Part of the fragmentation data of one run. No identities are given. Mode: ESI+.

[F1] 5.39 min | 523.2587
107.048 6
131.087 4
135.084 3
139.038 5
144.055 3
159.023 8
159.081 37
215.084 17
273.116 3
523.265 100

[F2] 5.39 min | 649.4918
259.206 8
311.253 8
339.288 9
368.342 7
369.348 8
370.353 23
596.479 26
614.483 100
631.488 46
632.328 14

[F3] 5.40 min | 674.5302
285.221 5
335.259 12
337.275 19
369.347 9
547.447 5
621.485 18
639.493 100
657.450 5

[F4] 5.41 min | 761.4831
184.072 22
219.174 100
370.355 14
575.500 13
576.265 13
632.325 49
688.390 60
701.410 8
726.528 9
744.446 50

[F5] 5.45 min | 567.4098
139.039 4
199.109 2
228.192 2
369.357 3
383.317 4
383.338 6
507.382 53
567.411 100

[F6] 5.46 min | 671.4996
119.085 19
120.090 4
654.440 100

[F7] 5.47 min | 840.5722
184.073 12
369.352 1
431.353 2
432.355 5
433.351 1
780.557 3
781.529 1
805.591 1
822.591 26
840.575 100

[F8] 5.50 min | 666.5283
293.212 17
339.291 16
367.252 12
369.346 7
549.414 5
613.477 4
631.488 100
649.335 8
649.505 7

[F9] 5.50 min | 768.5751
347.184 5
365.199 9
367.336 16
369.352 82
383.206 4
383.330 30
715.522 5
733.544 21
751.545 18
768.571 100

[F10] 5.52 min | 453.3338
187.036 26
239.146 5
240.154 2
435.380 6
436.374 3
453.335 100

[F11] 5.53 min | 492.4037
57.074 6
102.128 96
251.047 13
307.109 28
363.170 74
419.233 57
447.352 19
471.490 8
475.293 100
492.397 53

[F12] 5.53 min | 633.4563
265.094 21
367.345 9
369.350 46
370.349 23
370.361 9
383.323 49
542.456 11
598.474 16
615.457 20
616.505 100

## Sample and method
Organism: Rattus norvegicus
Sample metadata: material: plasma; feeding state: Fast; method: reversed phase LC-QTOF; genotype: low capacity runner; treatment: ad libitum feeding; time: 52 weeks of diet
Study: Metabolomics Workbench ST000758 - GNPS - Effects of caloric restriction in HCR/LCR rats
